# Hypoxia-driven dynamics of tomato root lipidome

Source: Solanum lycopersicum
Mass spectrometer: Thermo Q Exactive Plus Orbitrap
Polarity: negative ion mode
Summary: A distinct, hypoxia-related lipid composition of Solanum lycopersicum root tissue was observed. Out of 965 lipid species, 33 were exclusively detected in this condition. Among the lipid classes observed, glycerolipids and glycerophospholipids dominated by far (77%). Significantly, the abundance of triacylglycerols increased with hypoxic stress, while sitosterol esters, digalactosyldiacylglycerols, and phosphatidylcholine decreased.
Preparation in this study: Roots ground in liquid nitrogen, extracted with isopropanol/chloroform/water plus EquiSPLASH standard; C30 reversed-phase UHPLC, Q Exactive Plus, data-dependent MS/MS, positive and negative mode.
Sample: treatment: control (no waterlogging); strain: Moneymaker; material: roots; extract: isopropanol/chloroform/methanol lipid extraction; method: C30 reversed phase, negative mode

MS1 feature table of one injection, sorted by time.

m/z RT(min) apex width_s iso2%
158.9099 22.88 7.6e4 18 -
117.9177 22.90 3.7e5 4 -
336.8555 22.90 1.8e5 22 -
220.8769 22.90 1.5e5 23 -
303.8984 22.90 1.5e5 17 -
274.8957 22.90 1.5e5 21 -
131.0337 22.90 1.4e5 24 -
134.9205 22.90 1.3e5 8 -
294.9502 22.90 1.3e5 27 -
260.8989 22.90 1.1e5 22 -
118.9314 22.90 8.5e4 9 -
417.8756 22.90 6.7e4 15 -
112.9803 22.91 1.8e5 18 -
103.0386 22.91 1.2e5 43 -
335.9122 22.91 7.1e4 19 -
134.8934 22.92 6.3e5 7 -
113.0224 22.92 2.2e5 8 -
248.9602 22.92 1.8e5 26 -
199.8503 22.92 1.4e5 21 -
159.0383 22.92 7.4e4 12 -
112.9463 22.93 1.3e5 5 -
176.9123 22.93 9.2e4 6 -
242.9056 22.93 6.7e4 14 -
113.9875 22.96 6.5e5 14 -
117.9177 22.96 3.2e5 5 -
754.6569 22.96 1.5e5 8 -
271.0159 22.96 1.0e5 26 -
112.9894 22.96 8.7e4 32 -
868.6339 22.96 8.6e4 7 23
115.9153 22.96 8.1e4 10 -
131.9143 22.97 2.2e5 6 -
928.7012 22.97 2.1e5 8 18
158.9680 22.97 8.4e4 13 -
822.6439 22.97 8.2e4 7 -
158.9814 22.97 7.8e4 11 -
117.9351 23.02 4.7e5 2 -
113.0232 23.02 1.7e5 4 -
112.9456 23.06 1.1e5 6 -
113.0221 23.08 8.3e4 2 -
113.9875 23.10 3.0e5 2 -
845.6512 23.17 6.3e5 9 17
840.6470 23.17 1.3e5 15 18
112.9453 23.17 9.3e4 8 -
983.7318 23.17 9.1e4 9 -
113.0227 23.19 1.4e5 3 -
113.0237 23.21 7.1e4 4 -
112.9457 23.22 1.3e5 3 -
991.7454 23.22 7.1e4 9 21
117.9349 23.24 3.7e5 5 -
726.6620 23.28 1.1e5 8 16
117.9347 23.28 6.4e5 3 -
852.6483 23.28 1.8e5 10 -
158.9673 23.28 7.8e4 6 -
100.9244 23.30 2.4e5 6 -
112.9799 23.31 1.8e5 9 -
113.0223 23.31 1.8e5 7 -
112.9807 23.31 1.3e5 4 -
160.9727 23.34 4.0e5 30 -
101.9322 23.34 3.2e5 29 -
147.9200 23.34 1.2e5 59 -
271.0159 23.34 9.1e4 11 -
135.8935 23.34 7.3e4 29 -
160.9899 23.34 7.0e4 17 -
176.9122 23.34 6.7e4 11 -
200.8581 23.37 5.1e5 12 -
149.9357 23.37 4.8e5 33 -
133.9223 23.37 4.6e5 29 -
189.9203 23.37 3.7e5 30 -
222.8776 23.37 2.1e5 27 -
130.9276 23.37 1.9e5 9 -
220.8769 23.37 1.3e5 27 -
294.9502 23.37 9.9e4 10 -
102.9304 23.37 8.8e4 27 -
260.8989 23.37 8.3e4 12 -
738.6614 23.37 7.9e4 9 -
190.8875 23.37 7.0e4 27 -
142.9277 23.38 4.3e5 9 -
160.9172 23.38 3.6e5 28 -
114.9326 23.38 3.6e5 29 -
113.0232 23.38 2.2e5 14 -
112.9803 23.38 1.8e5 12 -
274.8957 23.38 1.2e5 13 -
334.8545 23.38 1.2e5 14 -
248.9601 23.38 1.2e5 10 -
221.8782 23.38 9.3e4 18 -
224.8797 23.38 8.8e4 16 -
280.8981 23.38 7.4e4 8 -
159.0382 23.38 7.1e4 13 -
134.8933 23.39 5.7e5 19 -
112.9800 23.39 2.2e5 7 -
112.9448 23.39 1.9e5 13 -
330.8568 23.39 9.2e4 12 -
115.9150 23.39 8.3e4 12 -
332.8549 23.39 7.3e4 11 -
115.8784 23.39 7.1e4 13 -
115.9158 23.39 6.7e4 13 -
113.9875 23.40 6.5e5 17 -
113.9248 23.40 5.3e5 13 -
117.9176 23.40 3.2e5 6 -
213.9100 23.40 3.0e5 12 -
